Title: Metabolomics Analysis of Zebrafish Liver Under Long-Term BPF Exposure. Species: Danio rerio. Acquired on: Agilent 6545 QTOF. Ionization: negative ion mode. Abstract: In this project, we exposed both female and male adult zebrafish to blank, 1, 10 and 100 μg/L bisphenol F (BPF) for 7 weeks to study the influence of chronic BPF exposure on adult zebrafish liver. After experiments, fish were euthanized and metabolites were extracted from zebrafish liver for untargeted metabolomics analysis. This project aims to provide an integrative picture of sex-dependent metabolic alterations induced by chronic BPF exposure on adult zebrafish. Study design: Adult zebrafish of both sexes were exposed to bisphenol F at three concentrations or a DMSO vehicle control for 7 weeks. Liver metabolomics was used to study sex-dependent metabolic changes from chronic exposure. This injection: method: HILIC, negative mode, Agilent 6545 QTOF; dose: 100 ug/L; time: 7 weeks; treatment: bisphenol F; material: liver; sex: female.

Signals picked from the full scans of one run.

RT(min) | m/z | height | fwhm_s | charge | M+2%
3.27 | 87.0 | 4.0e2 | 14 | - | -
3.30 | 143.1 | 4.6e2 | 12 | - | -
3.33 | 169.0 | 6.4e2 | 18 | - | -
3.40 | 157.1 | 5.4e2 | 25 | - | -
3.41 | 115.1 | 5.1e2 | 34 | - | -
3.48 | 154.0 | 1.5e3 | 33 | - | -
3.48 | 143.1 | 5.3e2 | 10 | - | -
3.51 | 153.0 | 1.3e3 | 32 | - | -
3.51 | 96.0 | 6.7e2 | 131 | - | -
3.53 | 89.0 | 1.4e3 | 10 | - | -
3.53 | 143.1 | 5.6e2 | 11 | - | -
3.58 | 152.0 | 4.1e4 | 30 | - | -
3.58 | 326.0 | 1.6e3 | 28 | - | -
3.60 | 169.1 | 5.4e2 | 28 | - | -
3.61 | 81.0 | 4.1e2 | 25 | - | -
3.63 | 80.0 | 4.8e2 | 36 | - | -
3.75 | 171.0 | 6.6e2 | 88 | - | -
3.80 | 149.0 | 7.8e2 | 38 | - | -
3.83 | 344.0 | 1.1e3 | 19 | - | -
3.83 | 157.1 | 4.3e2 | 46 | - | -
3.86 | 129.0 | 1.4e3 | 17 | - | -
3.86 | 227.0 | 1.2e3 | 14 | - | -
3.86 | 173.0 | 8.5e2 | 16 | - | -
3.86 | 338.0 | 4.3e2 | 6 | - | -
3.86 | 229.0 | 4.0e2 | 10 | - | -
3.88 | 164.1 | 2.7e3 | 15 | 1 | -
3.88 | 99.0 | 9.5e2 | 14 | - | -
3.91 | 317.0 | 4.4e2 | 5 | - | -
3.93 | 254.0 | 5.1e2 | 10 | - | -
3.98 | 283.3 | 6.1e2 | 68 | - | -
4.01 | 169.1 | 1.5e3 | 21 | - | -
4.04 | 178.1 | 1.7e4 | 9 | 1 | -
4.04 | 116.1 | 6.0e3 | 11 | 1 | -
4.04 | 162.1 | 2.5e3 | 10 | - | -
4.04 | 134.1 | 5.6e2 | 10 | - | -
4.11 | 384.2 | 7.4e2 | 8 | - | -
4.13 | 267.1 | 4.9e3 | 9 | 1 | -
4.13 | 135.0 | 3.5e3 | 9 | - | -
4.14 | 130.1 | 1.2e4 | 9 | 1 | -
4.18 | 160.1 | 1.5e3 | 11 | - | -
4.18 | 158.1 | 1.4e3 | 11 | - | -
4.18 | 264.1 | 8.2e2 | 11 | - | -
4.18 | 204.1 | 7.1e2 | 9 | - | -
4.19 | 144.1 | 9.5e2 | 9 | - | -
4.19 | 202.1 | 9.5e2 | 12 | - | -
4.21 | 188.1 | 4.3e2 | 9 | - | -
4.28 | 320.1 | 2.0e3 | 14 | - | -
4.28 | 537.7 | 5.7e2 | 7 | - | -
4.29 | 317.0 | 6.5e2 | 20 | - | -
4.38 | 130.1 | 6.3e3 | 14 | - | -
4.38 | 346.1 | 6.3e2 | 15 | - | -
4.39 | 179.0 | 5.2e2 | 9 | - | -
4.41 | 299.0 | 2.4e3 | 18 | - | -
4.41 | 376.9 | 4.2e2 | 8 | - | -
4.43 | 91.0 | 2.4e3 | 23 | - | -
4.44 | 343.1 | 2.2e3 | 7 | 1 | -
4.44 | 151.0 | 5.5e2 | 10 | - | -
4.48 | 128.0 | 1.6e4 | 4 | 1 | -
4.49 | 125.0 | 4.9e4 | 20 | 1 | 3
4.49 | 315.0 | 1.5e3 | 5 | - | -
4.49 | 80.0 | 1.1e3 | 20 | - | -
4.51 | 146.0 | 4.4e3 | 7 | - | -
4.51 | 187.1 | 2.0e3 | 5 | - | -
4.51 | 144.0 | 1.0e3 | 6 | - | -
4.51 | 196.1 | 1.0e3 | 7 | - | -
4.51 | 203.0 | 9.1e2 | 6 | - | -
4.51 | 129.0 | 8.8e2 | 7 | - | -
4.51 | 138.0 | 8.5e2 | 5 | - | -
4.53 | 189.0 | 1.1e4 | 7 | 1 | 9
4.53 | 179.1 | 3.0e3 | 6 | - | -
4.54 | 218.0 | 8.1e2 | 5 | - | -
4.57 | 148.0 | 9.5e2 | 7 | - | -
4.61 | 142.9 | 1.1e3 | 8 | - | -
4.61 | 330.9 | 5.2e2 | 7 | - | -
4.62 | 80.9 | 9.3e3 | 8 | - | -
4.62 | 78.9 | 8.2e3 | 8 | - | -
4.62 | 91.0 | 4.3e3 | 79 | - | -
4.62 | 252.9 | 3.5e3 | 8 | 1 | -
4.62 | 254.9 | 3.2e3 | 9 | 1 | -
4.62 | 203.1 | 1.8e3 | 9 | - | -
4.62 | 270.9 | 1.5e3 | 9 | - | -
4.62 | 272.9 | 1.4e3 | 9 | - | -
4.62 | 140.9 | 1.3e3 | 8 | - | -
4.62 | 366.1 | 4.3e2 | 9 | - | -
4.64 | 332.9 | 5.9e2 | 7 | - | -
4.64 | 300.0 | 5.3e2 | 11 | - | -
4.64 | 115.1 | 4.4e2 | 25 | - | -
4.67 | 102.1 | 4.8e2 | 9 | - | -
4.71 | 202.1 | 3.9e3 | 8 | 1 | -
4.72 | 173.0 | 2.4e3 | 6 | - | -
4.72 | 116.9 | 1.0e3 | 8 | - | -
4.72 | 171.0 | 5.9e2 | 49 | - | -
4.72 | 171.0 | 4.4e2 | 4 | - | -
4.72 | 184.1 | 4.1e2 | 71 | - | -
4.72 | 154.9 | 4.1e2 | 4 | - | -
4.72 | 187.0 | 4.0e2 | 6 | - | -
4.74 | 105.0 | 6.0e2 | 8 | - | -
4.76 | 171.1 | 2.4e3 | 8 | - | -
4.79 | 346.9 | 6.6e2 | 15 | - | -
4.79 | 348.9 | 6.0e2 | 12 | - | -
